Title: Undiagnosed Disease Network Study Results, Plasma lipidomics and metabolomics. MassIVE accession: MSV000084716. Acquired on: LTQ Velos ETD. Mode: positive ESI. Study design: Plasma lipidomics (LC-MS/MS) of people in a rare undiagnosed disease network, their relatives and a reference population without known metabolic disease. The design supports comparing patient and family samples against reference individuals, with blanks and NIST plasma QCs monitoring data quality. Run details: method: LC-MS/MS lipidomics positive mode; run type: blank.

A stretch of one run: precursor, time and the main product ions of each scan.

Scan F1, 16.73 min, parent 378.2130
mz | INTENSITY
95.1226 | 10
97.0643 | 23
99.0902 | 45
101.0799 | 19
109.0824 | 10
111.1528 | 16
113.0324 | 18
115.0402 | 25
123.1278 | 18
125.1381 | 5
131.0603 | 5
137.0534 | 7
139.0904 | 9
141.0792 | 20
151.1588 | 9
155.0791 | 8
157.0236 | 27
159.0575 | 10
171.2004 | 7
195.1577 | 10
196.1300 | 6
231.0118 | 9
248.1996 | 24
289.3085 | 5
290.1738 | 5
316.2617 | 5
318.2555 | 21
320.1120 | 6
334.2400 | 10
336.2681 | 9
342.3096 | 5
343.0811 | 17
350.2326 | 6
360.3587 | 100
361.1951 | 69
369.0999 | 6

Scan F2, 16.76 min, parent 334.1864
mz | INTENSITY
85.0838 | 6
97.1304 | 37
99.0604 | 15
101.1131 | 22
107.0495 | 5
109.0731 | 9
111.0610 | 15
113.0977 | 18
115.0742 | 23
123.0984 | 12
130.9690 | 11
139.1757 | 8
141.1416 | 9
149.0457 | 12
151.0963 | 7
153.1378 | 7
155.1400 | 7
157.0944 | 21
167.1254 | 17
169.0294 | 27
171.1081 | 22
179.1522 | 5
187.1117 | 5
203.2344 | 17
215.1974 | 25
238.2833 | 5
257.1541 | 13
274.2916 | 9
276.2602 | 9
290.1400 | 8
292.2049 | 8
298.2165 | 6
299.1867 | 14
306.3732 | 9
316.1361 | 100
317.1265 | 96

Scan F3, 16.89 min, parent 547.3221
mz | INTENSITY
97.0646 | 5
99.0436 | 3
102.9849 | 21
109.1017 | 3
111.1172 | 5
120.9955 | 100
123.0423 | 5
123.0805 | 3
133.0860 | 16
177.1138 | 3
193.0170 | 16
195.0982 | 3
255.1189 | 4
305.1383 | 6

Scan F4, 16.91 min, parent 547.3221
mz | INTENSITY
120.9933 | 7
167.1672 | 7
177.1638 | 5
192.9343 | 8
211.0903 | 6
288.2368 | 4
289.1241 | 31
305.2691 | 5
311.2243 | 8
343.1554 | 4
359.2476 | 5
361.0396 | 42
378.6823 | 4
379.2888 | 57
403.3052 | 4
415.1021 | 4
417.0935 | 26
427.0669 | 4
433.2185 | 6
447.2390 | 5
459.1001 | 11
473.2561 | 5
485.4669 | 4
487.1417 | 22
489.2315 | 13
493.4976 | 4
501.4159 | 5
503.4051 | 5
511.1699 | 11
512.3090 | 7
515.3447 | 4
528.5309 | 16
529.4363 | 100
530.3426 | 48
538.2781 | 7
538.9329 | 8

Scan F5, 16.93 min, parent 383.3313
mz | INTENSITY
123.0732 | 11
137.0553 | 7
149.1210 | 5
157.1838 | 10
163.1073 | 7
183.1574 | 5
195.0295 | 7
197.1021 | 5
209.0985 | 7
211.1732 | 6
223.0758 | 6
225.1818 | 6
237.1521 | 6
239.1246 | 9
247.3030 | 9
251.1519 | 10
253.1092 | 20
265.1747 | 4
267.1600 | 7
269.2455 | 6
271.2822 | 5
281.2542 | 6
283.2514 | 5
295.1392 | 20
309.1322 | 11
321.2671 | 5
323.1864 | 27
324.9821 | 12
327.1138 | 10
337.3611 | 10
341.2611 | 5
347.2115 | 10
365.2799 | 100
366.1841 | 5

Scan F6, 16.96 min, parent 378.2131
mz | INTENSITY
95.1001 | 6
97.1191 | 30
99.0471 | 37
111.1349 | 16
113.1101 | 20
115.1189 | 33
125.0444 | 6
127.1681 | 5
133.1006 | 5
137.1394 | 10
139.1048 | 6
142.1445 | 5
154.9902 | 6
157.0876 | 32
159.1691 | 9
167.1308 | 4
171.1836 | 5
196.1695 | 7
203.1372 | 5
231.2861 | 5
248.2369 | 17
263.2607 | 6
290.3032 | 7
293.2576 | 5
315.0927 | 7
317.2781 | 4
318.2450 | 19
332.3785 | 6
336.2611 | 4
342.2221 | 9
343.2556 | 17
359.3546 | 18
360.3336 | 100
361.2523 | 61
369.3663 | 5
370.0670 | 5

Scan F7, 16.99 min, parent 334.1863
mz | INTENSITY
97.1313 | 21
98.9761 | 19
101.0292 | 27
109.1166 | 9
111.0645 | 8
113.0505 | 18
115.1417 | 15
123.0776 | 6
127.0839 | 7
129.1411 | 5
131.0823 | 10
141.0825 | 12
143.0316 | 7
149.1583 | 8
153.0931 | 10
155.1727 | 15
157.1774 | 22
167.1329 | 12
169.1544 | 30
171.1292 | 32
185.1369 | 4
187.1740 | 5
203.2188 | 5
204.2144 | 6
215.0867 | 36
241.2962 | 5
257.1311 | 8
267.2474 | 7
271.1659 | 9
274.1979 | 20
276.2499 | 6
290.1667 | 6
292.2456 | 4
299.1817 | 26
316.1920 | 75
317.2152 | 100

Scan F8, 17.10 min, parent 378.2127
mz | INTENSITY
83.0490 | 8
95.0590 | 9
99.0354 | 48
101.1343 | 11
109.0637 | 7
111.0610 | 18
113.0330 | 21
115.0513 | 18
121.1385 | 9
123.1001 | 17
137.1666 | 11
139.1410 | 9
141.0509 | 23
154.9728 | 9
157.1125 | 39
159.0868 | 11
171.1612 | 8
191.2082 | 10
195.2068 | 15
231.1987 | 9
248.1826 | 28
291.3094 | 8
301.1946 | 10
311.0561 | 8
316.3085 | 12
318.2222 | 16
320.3535 | 8
324.3307 | 8
332.3983 | 9
334.3654 | 10
336.2922 | 10
342.2835 | 13
343.2957 | 12
360.4044 | 100
361.3049 | 78
369.4094 | 9

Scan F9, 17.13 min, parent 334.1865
mz | INTENSITY
99.0935 | 27
111.1094 | 18
115.0809 | 30
117.0407 | 5
123.0591 | 20
125.1455 | 7
127.1448 | 8
131.1250 | 5
141.1653 | 13
143.0887 | 6
149.1038 | 16
157.0319 | 21
167.1798 | 19
169.1859 | 16
171.1046 | 30
201.1149 | 7
202.2132 | 8
204.1447 | 5
215.2194 | 31
217.1200 | 8
222.2730 | 5
243.0879 | 6
249.2025 | 9
257.2586 | 7
271.1233 | 6
274.2310 | 17
276.2873 | 5
288.3341 | 7
290.2913 | 7
298.2503 | 9
299.2705 | 34
306.2400 | 9
315.3612 | 7
316.2850 | 91
317.1649 | 100
325.7647 | 6

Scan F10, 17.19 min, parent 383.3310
mz | INTENSITY
137.1222 | 5
157.2070 | 9
163.1922 | 11
165.2020 | 4
177.1955 | 4
195.0994 | 7
197.1845 | 5
209.1331 | 5
211.1128 | 6
223.2474 | 5
225.2159 | 4
237.1073 | 6
239.1765 | 6
247.2639 | 10
251.2322 | 7
253.0987 | 21
257.2981 | 4
265.1550 | 4
267.1695 | 8
269.2485 | 7
271.2487 | 5
281.1804 | 4
283.2601 | 5
295.1693 | 20
309.1802 | 8
323.2230 | 17
325.2938 | 8
327.1279 | 17
337.3547 | 8
339.1042 | 5
347.3048 | 10
365.2688 | 100
366.3719 | 5

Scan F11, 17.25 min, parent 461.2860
mz | INTENSITY
83.1165 | 3
99.0598 | 17
113.0506 | 6
141.0585 | 43
149.0806 | 6
155.1165 | 32
255.1270 | 11
269.1517 | 4
271.2411 | 3
289.1338 | 49
301.0367 | 3
302.2609 | 4
303.1507 | 39
307.1569 | 21
321.2025 | 11
329.2092 | 6
331.2688 | 3
341.2116 | 3
345.1679 | 3
347.2497 | 3
359.2969 | 2
373.3159 | 6
387.1877 | 5
399.2140 | 2
401.2581 | 16
403.3418 | 7
405.2255 | 4
415.4710 | 4
417.2977 | 3
425.4118 | 6
426.3012 | 4
442.4353 | 11
443.2989 | 61
444.2694 | 28
452.6522 | 6
461.2854 | 100

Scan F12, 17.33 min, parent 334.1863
mz | INTENSITY
97.0877 | 36
99.1001 | 24
101.1400 | 23
109.1250 | 15
111.1249 | 14
113.1004 | 18
115.0911 | 13
123.0906 | 8
125.1513 | 9
131.0583 | 6
137.1028 | 6
141.1242 | 12
149.0875 | 13
152.1470 | 8
155.2025 | 11
157.0615 | 15
167.1745 | 7
169.1987 | 28
171.0953 | 31
180.2099 | 5
181.1938 | 6
187.1448 | 5
203.2397 | 11
215.1074 | 38
249.1501 | 5
257.2943 | 6
259.2281 | 11
271.2206 | 8
274.1221 | 7
288.2608 | 10
290.1947 | 14
292.0935 | 5
298.2262 | 7
299.2322 | 27
316.2064 | 93
317.1184 | 100

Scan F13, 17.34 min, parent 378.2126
mz | INTENSITY
85.0797 | 12
95.0743 | 11
97.0344 | 25
99.0370 | 37
101.1080 | 23
111.0781 | 16
113.1136 | 17
115.1309 | 30
123.0672 | 18
125.1650 | 7
127.0892 | 5
137.1372 | 5
139.0397 | 11
141.0477 | 23
155.1818 | 10
157.1293 | 52
171.1407 | 9
177.0985 | 5
195.1875 | 12
231.1085 | 9
248.2303 | 22
277.9312 | 8
290.2438 | 8
293.2232 | 6
303.2211 | 5
304.3020 | 5
315.2274 | 6
318.2246 | 17
320.2853 | 6
332.3465 | 11
334.2916 | 6
336.3517 | 7
342.1109 | 13
343.2581 | 13
360.3024 | 100
361.2717 | 86

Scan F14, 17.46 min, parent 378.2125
mz | INTENSITY
89.0612 | 5
97.0748 | 26
99.0421 | 50
101.0313 | 21
111.1307 | 17
113.0410 | 31
115.0758 | 32
116.9469 | 6
123.0852 | 17
125.1139 | 6
137.1756 | 8
141.0938 | 20
143.0478 | 7
151.1002 | 6
153.1967 | 9
155.1226 | 10
156.9946 | 42
169.1684 | 5
179.1448 | 5
195.2459 | 10
231.2094 | 8
243.1897 | 5
248.2285 | 29
266.1063 | 9
278.2939 | 5
290.2016 | 14
296.2866 | 5
301.1737 | 5
315.1842 | 8
318.2526 | 21
332.3275 | 7
336.3347 | 7
343.0708 | 25
349.4206 | 6
360.3481 | 100
361.2289 | 68

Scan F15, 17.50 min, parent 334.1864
mz | INTENSITY
99.1195 | 19
101.0487 | 27
109.0974 | 14
111.1296 | 12
113.1381 | 20
115.0883 | 20
127.1346 | 11
130.9860 | 7
135.0809 | 5
139.1548 | 5
141.1045 | 5
149.0612 | 20
155.1698 | 6
157.1818 | 13
165.1261 | 4
167.1959 | 12
169.1797 | 26
171.1141 | 35
204.1143 | 7
206.2260 | 5
215.1641 | 31
220.1355 | 6
222.2736 | 7
231.0824 | 4
243.2619 | 4
259.3137 | 5
272.2531 | 5
274.1890 | 15
276.2229 | 5
288.3068 | 4
290.3219 | 7
292.2368 | 6
299.2506 | 16
306.2596 | 5
316.2353 | 69
317.1862 | 100

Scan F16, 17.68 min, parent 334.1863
mz | INTENSITY
99.1192 | 15
101.1013 | 17
115.0401 | 12
123.1516 | 10
139.1325 | 4
141.1768 | 8
143.0110 | 5
149.1101 | 18
155.0309 | 4
157.0933 | 13
159.1341 | 6
165.1487 | 3
167.1690 | 9
169.0787 | 19
171.1578 | 15
185.1505 | 5
193.1999 | 4
204.1924 | 4
215.1352 | 23
222.2180 | 5
228.9642 | 4
241.2890 | 3
243.0202 | 6
246.1331 | 6
251.2861 | 4
257.1707 | 4
267.3154 | 5
274.3087 | 12
275.1336 | 5
288.2984 | 4
290.1953 | 5
291.8967 | 4
298.2074 | 5
299.1220 | 13
316.2141 | 72
317.1626 | 100

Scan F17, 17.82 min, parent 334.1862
mz | INTENSITY
99.1389 | 14
101.0722 | 14
111.1436 | 6
113.0858 | 12
125.1123 | 8
130.9844 | 6
133.0467 | 5
139.0895 | 6
141.1324 | 6
149.1248 | 11
153.1671 | 4
155.2036 | 9
157.1455 | 15
167.0898 | 10
169.1113 | 18
171.1001 | 13
178.1976 | 4
183.2183 | 7
202.2094 | 4
203.1414 | 4
206.1983 | 4
215.1487 | 24
243.2649 | 5
249.0425 | 4
257.1519 | 5
271.2164 | 5
274.2908 | 22
275.3083 | 4
276.2737 | 8
288.2492 | 4
292.2524 | 5
298.1219 | 14
299.0309 | 15
306.2731 | 6
316.2315 | 59
317.1442 | 100

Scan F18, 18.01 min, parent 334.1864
mz | INTENSITY
99.0817 | 20
101.1125 | 24
111.0485 | 13
113.0960 | 36
115.0257 | 21
123.1119 | 17
126.9404 | 11
131.1214 | 8
139.0790 | 11
140.9375 | 12
149.0830 | 13
155.1257 | 7
157.1202 | 18
163.1537 | 9
167.0702 | 20
169.0666 | 28
171.1509 | 21
187.0439 | 7
203.2367 | 9
204.1802 | 11
215.1244 | 26
220.1971 | 6
222.2279 | 8
241.2680 | 8
257.2405 | 7
259.1257 | 7
260.2572 | 5
267.2511 | 6
274.2877 | 20
288.1591 | 7
290.2075 | 7
298.0677 | 10
299.1341 | 32
306.1951 | 11
316.2364 | 96
317.1219 | 100

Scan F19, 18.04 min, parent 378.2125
mz | INTENSITY
95.1153 | 11
97.0698 | 21
99.0348 | 47
101.1333 | 18
109.0967 | 9
113.0951 | 15
115.0962 | 25
123.0776 | 17
139.1262 | 6
141.1096 | 19
155.0659 | 8
157.0831 | 30
159.1890 | 9
165.1574 | 6
171.0994 | 6
195.0786 | 5
205.1527 | 5
231.1279 | 7
248.2090 | 25
265.2016 | 6
271.2845 | 7
289.2981 | 7
290.2728 | 8
291.2039 | 5
318.2617 | 14
319.2215 | 7
320.2838 | 7
327.2017 | 7
333.6737 | 6
336.3179 | 6
341.7765 | 10
343.1061 | 25
350.1767 | 10
360.3030 | 100
361.2622 | 63
369.4126 | 8

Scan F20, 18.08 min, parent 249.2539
mz | INTENSITY
118.1071 | 27
132.0876 | 100
189.1105 | 4
203.1414 | 5
207.1519 | 3
231.1832 | 19
249.2553 | 5

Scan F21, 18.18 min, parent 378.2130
mz | INTENSITY
95.1252 | 8
97.0556 | 38
99.0432 | 38
101.0074 | 20
111.1298 | 19
113.1137 | 28
115.0205 | 27
123.0864 | 13
125.0443 | 7
137.1180 | 8
139.0510 | 10
141.0765 | 15
142.0641 | 8
151.1609 | 10
153.1638 | 6
155.0878 | 8
157.0934 | 35
176.9949 | 6
195.2157 | 11
230.9818 | 9
248.1794 | 18
272.2745 | 6
283.1077 | 6
290.2916 | 9
293.3107 | 6
318.0708 | 24
318.9172 | 10
320.2054 | 11
332.2986 | 7
334.3096 | 6
342.3112 | 18
343.2828 | 24
350.2852 | 6
359.2810 | 20
360.2991 | 100
361.1798 | 85

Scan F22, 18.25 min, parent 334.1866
mz | INTENSITY
97.1259 | 33
101.1158 | 22
109.1242 | 12
111.1430 | 15
112.9906 | 27
115.0464 | 18
123.1550 | 11
125.1053 | 9
130.9935 | 6
141.0789 | 16
149.1200 | 16
153.1246 | 4
155.1904 | 8
157.1163 | 21
167.1269 | 17
169.1057 | 19
171.1247 | 36
185.0007 | 5
187.0301 | 5
192.1743 | 6
202.2199 | 11
203.2272 | 8
204.0048 | 5
215.1230 | 34
242.8248 | 6
249.1564 | 5
257.1800 | 5
267.2138 | 5
271.1096 | 11
274.2314 | 21
276.3079 | 9
292.1002 | 7
299.1583 | 19
306.2101 | 10
316.2500 | 74
317.1751 | 100

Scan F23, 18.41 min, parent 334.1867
mz | INTENSITY
73.0823 | 5
97.0177 | 22
99.1131 | 19
109.1173 | 12
111.0992 | 14
113.0268 | 19
115.1254 | 23
121.1463 | 4
123.1048 | 11
131.0491 | 5
139.1823 | 5
141.1016 | 9
149.1396 | 10
157.1323 | 22
167.1866 | 8
169.0544 | 20
171.0643 | 13
187.1174 | 6
204.0682 | 4
215.0666 | 26
241.1084 | 5
257.1692 | 4
260.2097 | 5
267.1735 | 4
271.1494 | 7
274.2378 | 19
276.2835 | 6
288.3012 | 6
290.3320 | 7
292.1546 | 4
298.2057 | 6
299.1226 | 17
306.3621 | 4
316.1299 | 56
317.2061 | 100
325.3478 | 4

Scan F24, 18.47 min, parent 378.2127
mz | INTENSITY
95.0520 | 15
97.0841 | 29
99.0491 | 49
101.0590 | 19
109.0927 | 13
111.1292 | 24
112.9884 | 26
115.0704 | 24
123.1196 | 16
127.1332 | 7
137.1349 | 11
141.0990 | 19
142.0861 | 14
156.9598 | 34
159.1262 | 7
169.1960 | 7
179.1773 | 7
181.1323 | 10
195.0801 | 20
209.0962 | 7
243.1892 | 9
248.2020 | 22
264.1766 | 7
290.2513 | 11
293.2364 | 11
311.3344 | 10
315.3312 | 13
318.2653 | 11
319.1575 | 7
320.2781 | 9
332.2254 | 12
334.2797 | 12
342.2300 | 8
343.1581 | 16
360.2910 | 100
361.1797 | 100

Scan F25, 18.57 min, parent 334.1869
mz | INTENSITY
97.0656 | 22
99.1302 | 19
101.0879 | 32
109.0926 | 10
111.1438 | 9
113.0727 | 28
121.1598 | 6
123.1503 | 10
141.1268 | 9
149.1781 | 11
151.1241 | 6
155.1186 | 7
157.1216 | 31
167.0545 | 7
169.0621 | 19
171.2033 | 25
181.1729 | 5
187.1817 | 7
203.2338 | 7
204.1463 | 5
215.1051 | 44
224.9565 | 9
239.2721 | 7
243.0246 | 7
246.2217 | 5
257.2085 | 7
267.1544 | 5
271.1507 | 13
274.2670 | 19
288.2635 | 6
289.1917 | 6
290.2178 | 6
299.2623 | 22
306.3099 | 5
316.2311 | 89
317.1663 | 100

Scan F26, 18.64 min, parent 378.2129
mz | INTENSITY
95.0559 | 6
97.0791 | 27
99.0305 | 30
109.0826 | 13
111.1349 | 17
113.0970 | 23
115.0690 | 24
123.1306 | 12
125.1092 | 8
137.1149 | 11
139.1076 | 7
141.1620 | 18
142.1029 | 6
157.0570 | 45
159.1877 | 5
164.1913 | 8
191.1961 | 7
195.1581 | 14
231.1158 | 5
248.2928 | 18
273.0706 | 6
290.2550 | 6
315.2527 | 5
316.1968 | 9
318.2064 | 23
320.3482 | 7
327.3202 | 7
331.2124 | 5
332.3180 | 6
334.2333 | 9
336.2783 | 6
342.1679 | 11
343.1734 | 22
359.3360 | 19
360.2515 | 100
361.1895 | 69

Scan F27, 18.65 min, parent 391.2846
mz | INTENSITY
71.0121 | 14
111.0211 | 4
113.0976 | 40
114.1414 | 15
115.0226 | 6
123.1378 | 4
125.0832 | 4
127.1115 | 4
149.0324 | 100
150.0554 | 58
157.1273 | 5
167.0276 | 19
168.0665 | 9
195.1638 | 5
260.9850 | 12
262.1827 | 15
278.2964 | 4
279.1663 | 57
280.1210 | 98
325.3784 | 3
329.3110 | 6
331.2990 | 3
332.1349 | 7
334.2701 | 4
335.2377 | 3
357.2264 | 12
373.3413 | 10
374.2495 | 41
375.2122 | 51

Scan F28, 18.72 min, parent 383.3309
mz | INTENSITY
123.0709 | 11
137.0704 | 9
155.1059 | 5
157.1568 | 10
163.1067 | 8
181.1878 | 4
183.0745 | 5
193.1682 | 4
197.1373 | 5
209.1060 | 5
211.0973 | 9
225.1598 | 5
229.2610 | 4
237.2247 | 4
239.2596 | 8
247.2130 | 12
251.2148 | 8
253.1292 | 20
265.2027 | 4
267.2306 | 8
269.1588 | 5
271.2833 | 6
281.2386 | 5
283.1998 | 5
295.1695 | 21
309.1567 | 9
323.1177 | 26
324.1518 | 5
325.1468 | 9
327.1131 | 7
337.2391 | 12
341.2873 | 6
347.2507 | 11
355.3463 | 4
365.2693 | 100
366.2905 | 5

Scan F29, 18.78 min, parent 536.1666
mz | INTENSITY
147.0660 | 12
149.0451 | 56
167.0556 | 8
221.0846 | 12
223.0642 | 11
225.0434 | 4
239.0955 | 5
281.0515 | 100
299.0622 | 80
326.9661 | 12
341.0183 | 17
344.9767 | 19
355.0702 | 4
359.0290 | 15
415.0372 | 53

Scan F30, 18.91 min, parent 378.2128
mz | INTENSITY
97.0428 | 23
99.0775 | 36
109.1036 | 6
111.0565 | 10
113.1081 | 24
115.0517 | 30
123.1351 | 12
125.1003 | 9
137.1107 | 9
141.1154 | 16
151.1193 | 7
153.1742 | 6
155.1828 | 7
157.0582 | 37
171.0222 | 6
195.1949 | 12
196.2045 | 7
231.2054 | 6
248.1972 | 17
258.8905 | 6
290.3543 | 10
301.2620 | 5
304.3001 | 6
317.2386 | 5
318.2698 | 27
319.2290 | 9
320.2954 | 7
332.2117 | 6
334.2120 | 14
336.3313 | 7
342.1265 | 13
343.2329 | 23
350.3286 | 7
359.3415 | 20
360.2868 | 100
361.2404 | 75
